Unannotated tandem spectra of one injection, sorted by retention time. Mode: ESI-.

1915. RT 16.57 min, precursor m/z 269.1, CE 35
88.9|45.0
118.9|3.2
161.0|4.8
179.0|100.0

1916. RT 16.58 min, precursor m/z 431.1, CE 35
161.1|3.2
341.1|100.0

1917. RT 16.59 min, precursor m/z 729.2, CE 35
386.2|19.6
387.2|64.7
388.2|100.0
398.1|13.1
508.1|33.5
587.2|26.8
623.1|61.9
668.2|23.2
670.4|24.8
696.5|58.8
710.5|19.5

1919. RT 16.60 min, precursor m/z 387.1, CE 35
341.3|15.1
342.1|100.0

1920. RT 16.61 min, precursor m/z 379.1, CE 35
161.0|5.1
179.1|3.4
217.0|9.0
341.2|100.0
342.1|33.0
343.2|12.7

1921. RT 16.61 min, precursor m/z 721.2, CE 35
217.0|23.8
341.2|100.0
342.1|73.5
377.1|78.3
378.2|93.6
379.2|52.7
541.0|12.7
593.5|62.5
631.3|20.4
661.5|17.5

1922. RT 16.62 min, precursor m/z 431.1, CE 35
161.0|5.4
341.2|40.8
342.2|69.7
343.1|100.0

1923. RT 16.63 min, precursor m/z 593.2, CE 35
178.9|6.9
221.1|3.9
251.1|59.3
281.0|3.7
323.1|8.7
341.1|50.0
424.8|15.3
503.1|100.0

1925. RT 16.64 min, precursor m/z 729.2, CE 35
385.3|83.9
386.3|100.0
567.2|66.7

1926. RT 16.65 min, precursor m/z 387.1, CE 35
341.2|10.0
342.2|100.0

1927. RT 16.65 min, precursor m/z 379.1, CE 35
161.0|4.6
179.0|3.8
217.1|6.5
341.2|100.0
342.1|33.3
343.2|8.8

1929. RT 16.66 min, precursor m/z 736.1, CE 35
334.0|4.5
394.0|10.1
395.1|3.1
454.2|100.0
514.2|3.6
556.2|19.4
574.1|49.9
616.2|4.0
676.2|29.0

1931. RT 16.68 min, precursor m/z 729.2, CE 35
385.8|100.0
386.4|3.6
387.3|37.6
445.0|4.6
458.4|13.1
503.2|7.9
586.4|7.1
601.2|8.3
639.0|37.2
668.7|3.4
708.3|38.8
709.5|65.4

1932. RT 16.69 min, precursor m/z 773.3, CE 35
291.2|27.3
532.9|55.7
657.6|100.0
666.5|90.6
753.2|65.0

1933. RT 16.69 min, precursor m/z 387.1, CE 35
341.3|16.7
342.2|100.0

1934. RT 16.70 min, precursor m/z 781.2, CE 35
370.6|88.2
439.5|100.0
666.7|76.9
706.5|50.0
721.4|85.0

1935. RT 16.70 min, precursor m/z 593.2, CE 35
178.9|7.5
251.1|57.5
323.3|4.3
341.0|44.5
424.9|11.9
443.0|3.8
503.1|100.0

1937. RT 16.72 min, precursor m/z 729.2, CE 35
325.4|12.7
326.1|5.2
327.2|19.4
385.1|100.0
386.2|78.7
443.1|48.6
445.1|7.8
446.4|25.6
565.0|6.7
621.3|16.0
623.0|10.6
669.1|12.1
708.3|51.0

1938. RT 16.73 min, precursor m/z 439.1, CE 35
131.0|3.2
161.0|11.8
179.0|15.6
184.2|3.4
216.7|4.6
259.1|100.0
263.0|4.9
277.1|54.8
341.2|77.3
349.2|7.5
360.2|5.1
378.9|18.5
390.0|7.2
391.1|6.2
393.1|6.1
395.4|3.5
403.2|3.2
421.2|36.8

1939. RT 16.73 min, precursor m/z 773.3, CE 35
431.5|22.4
557.1|97.0
660.0|38.2
756.6|100.0

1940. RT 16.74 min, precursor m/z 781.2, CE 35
354.2|100.0
439.0|60.7
455.3|27.2
520.5|44.9
545.6|38.1
565.0|26.0
733.3|41.0

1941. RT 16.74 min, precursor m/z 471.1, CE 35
161.0|6.2
179.0|5.7
341.2|100.0
387.1|12.7
395.2|3.9
425.1|38.6

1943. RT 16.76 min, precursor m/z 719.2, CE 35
214.1|10.2
291.8|10.6
341.2|13.4
377.1|100.0
436.4|9.6
455.2|5.0
497.1|8.2
574.0|3.1
598.3|8.1
628.0|5.1
629.5|3.9
658.1|7.5
659.4|9.0
672.9|5.9
675.4|16.0

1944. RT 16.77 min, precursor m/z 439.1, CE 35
160.7|14.2
161.3|4.3
179.1|26.9
259.1|100.0
274.0|3.8
277.1|66.6
284.8|3.2
323.4|3.8
341.1|60.4
341.7|4.1
393.2|9.3
395.3|3.8
403.2|5.0
421.2|54.6

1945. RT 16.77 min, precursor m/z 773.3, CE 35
305.1|45.4
431.1|47.4
657.1|100.0
726.6|19.8
754.9|20.1

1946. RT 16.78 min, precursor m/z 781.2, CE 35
644.9|22.4
763.0|100.0

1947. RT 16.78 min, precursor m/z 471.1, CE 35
161.0|5.3
179.0|4.1
188.9|3.3
341.1|100.0
387.1|10.2
395.1|3.7
425.0|38.7

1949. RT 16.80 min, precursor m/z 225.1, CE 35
179.1|100.0

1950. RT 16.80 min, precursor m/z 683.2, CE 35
341.2|100.0

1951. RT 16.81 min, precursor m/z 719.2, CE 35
214.1|5.1
374.9|12.4
377.1|100.0
436.1|16.5
455.2|4.3
522.8|3.3
620.6|7.0
627.7|3.5
658.1|3.0
659.2|15.0
672.8|4.4
683.2|7.7
696.8|15.8

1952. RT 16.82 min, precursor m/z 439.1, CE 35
161.0|36.0
178.9|24.3
216.6|9.7
221.0|4.5
259.1|100.0
263.0|3.7
277.2|45.3
280.6|11.5
317.3|5.4
323.5|4.6
341.3|82.9
349.2|12.1
349.8|3.9
379.3|20.3
393.0|31.0
394.2|9.9
395.3|4.9
421.2|51.4

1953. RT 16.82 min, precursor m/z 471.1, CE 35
161.0|11.9
179.1|4.1
221.0|3.9
309.0|3.4
341.2|100.0
387.0|20.3
425.1|60.5

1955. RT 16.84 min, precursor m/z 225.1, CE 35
179.0|100.0

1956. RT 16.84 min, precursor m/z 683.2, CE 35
341.1|100.0

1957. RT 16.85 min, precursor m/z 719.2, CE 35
341.4|5.0
347.4|6.6
376.2|5.1
377.2|100.0
629.0|8.0
659.0|3.1

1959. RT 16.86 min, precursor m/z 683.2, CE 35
341.2|100.0
342.3|17.6

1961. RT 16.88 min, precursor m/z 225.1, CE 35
179.0|100.0

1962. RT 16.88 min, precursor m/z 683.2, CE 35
341.2|100.0

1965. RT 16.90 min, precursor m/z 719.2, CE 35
621.3|67.3
629.3|100.0

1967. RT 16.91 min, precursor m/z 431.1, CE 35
161.1|4.6
341.1|100.0

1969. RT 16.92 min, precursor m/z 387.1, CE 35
341.2|100.0

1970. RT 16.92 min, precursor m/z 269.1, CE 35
89.0|44.5
142.9|3.6
161.0|5.5
178.9|100.0

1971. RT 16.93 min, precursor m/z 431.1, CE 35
341.1|100.0
342.2|10.0

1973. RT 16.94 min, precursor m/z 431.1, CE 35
161.0|4.0
341.1|100.0

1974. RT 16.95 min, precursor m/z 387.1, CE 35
341.2|100.0

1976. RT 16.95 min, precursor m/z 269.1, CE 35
88.8|46.4
161.0|5.4
179.0|100.0

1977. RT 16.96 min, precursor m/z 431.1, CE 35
341.2|100.0

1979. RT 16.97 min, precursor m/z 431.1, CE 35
161.0|4.4
341.2|100.0

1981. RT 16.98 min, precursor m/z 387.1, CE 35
341.2|100.0

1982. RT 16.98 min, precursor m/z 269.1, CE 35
88.9|43.4
118.9|3.6
143.0|4.6
161.0|4.9
179.0|100.0

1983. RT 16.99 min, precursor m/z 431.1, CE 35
341.1|100.0

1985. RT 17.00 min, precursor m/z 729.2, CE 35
327.1|61.0
385.1|32.8
386.2|72.4
387.1|91.8
448.2|75.3
477.0|39.6
553.5|100.0

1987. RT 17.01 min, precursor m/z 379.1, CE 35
161.1|5.0
217.1|10.3
341.2|100.0
342.1|43.8
343.2|8.1

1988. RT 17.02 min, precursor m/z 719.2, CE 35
342.4|66.5
378.1|21.7
379.1|100.0
631.3|17.1
701.2|17.1
703.2|68.6

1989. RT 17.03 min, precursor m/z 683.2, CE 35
341.3|46.8
342.1|100.0
623.9|4.9

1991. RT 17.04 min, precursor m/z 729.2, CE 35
387.2|55.8
507.8|34.2
528.4|50.5
550.0|51.8
710.5|100.0

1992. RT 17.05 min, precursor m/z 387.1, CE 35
341.4|20.1
342.2|100.0

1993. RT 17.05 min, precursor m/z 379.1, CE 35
160.9|3.4
217.1|9.1
341.2|100.0
342.1|24.2
343.2|8.8

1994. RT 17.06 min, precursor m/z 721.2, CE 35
341.4|43.2
378.1|84.2
379.1|100.0
586.2|19.6
601.1|74.8
631.0|54.0
671.5|30.3

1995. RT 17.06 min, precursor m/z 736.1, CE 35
274.0|3.1
394.0|11.5
454.1|100.0
514.2|4.6
556.2|22.0
574.1|49.3
616.2|3.2
676.1|28.5

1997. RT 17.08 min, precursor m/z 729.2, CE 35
268.7|16.4
383.2|14.9
385.2|100.0
386.2|62.1
446.2|19.9
447.1|17.4
549.0|41.0
683.3|27.3
692.8|43.1
708.4|22.9
710.5|29.2

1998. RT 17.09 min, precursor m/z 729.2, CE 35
385.3|11.7
386.2|14.0
640.2|16.2
684.2|26.0
697.6|100.0
709.7|31.1
710.3|8.9

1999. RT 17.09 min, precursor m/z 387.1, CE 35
341.3|17.1
342.2|100.0

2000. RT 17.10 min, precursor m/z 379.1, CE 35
161.0|4.6
179.1|3.3
215.1|3.1
217.1|10.4
341.1|100.0
342.1|30.6
343.2|10.1

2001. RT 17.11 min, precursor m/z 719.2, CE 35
216.9|28.5
377.2|32.8
378.4|100.0
379.3|50.7
631.3|15.8
674.5|14.3

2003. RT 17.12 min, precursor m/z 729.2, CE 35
385.1|100.0
386.2|63.1
443.1|24.7
503.4|17.4
505.6|82.5
562.3|20.8
636.2|30.1
639.3|39.0

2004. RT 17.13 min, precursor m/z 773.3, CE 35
431.3|57.3
467.1|37.3
742.6|100.0

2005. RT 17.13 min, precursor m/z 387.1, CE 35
341.3|17.9
342.2|100.0

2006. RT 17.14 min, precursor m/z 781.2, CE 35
762.2|100.0

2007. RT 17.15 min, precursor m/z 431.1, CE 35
161.1|4.2
341.2|32.2
342.1|86.4
343.2|100.0

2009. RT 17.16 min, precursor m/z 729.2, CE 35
326.3|40.7
337.5|87.2
383.3|47.7
385.0|100.0
386.4|95.5
387.4|95.8
447.2|25.3
507.1|41.7
547.4|44.5
549.5|98.7
630.6|46.3
708.4|87.4

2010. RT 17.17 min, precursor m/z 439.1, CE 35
161.1|12.8
179.0|13.6
185.2|3.5
221.2|4.9
240.9|6.8
259.1|100.0
277.1|37.7
284.2|3.3
288.2|3.4
318.8|4.3
341.2|99.1
365.1|3.1
366.1|5.6
392.9|14.7
394.1|14.1
395.0|4.4
410.0|3.1
421.1|41.7

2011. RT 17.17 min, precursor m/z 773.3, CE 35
430.3|92.5
431.1|39.5
727.2|100.0
736.3|46.2

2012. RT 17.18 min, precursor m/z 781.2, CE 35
651.0|61.1
736.2|100.0
750.4|19.7
761.8|94.6

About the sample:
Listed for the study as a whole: food metagenome, blank sample
Instrument: LTQ-FT (Thermo Fisher Scientific)
Sample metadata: organism: food metagenome; food: Lactic acid bacteria beverages
Project: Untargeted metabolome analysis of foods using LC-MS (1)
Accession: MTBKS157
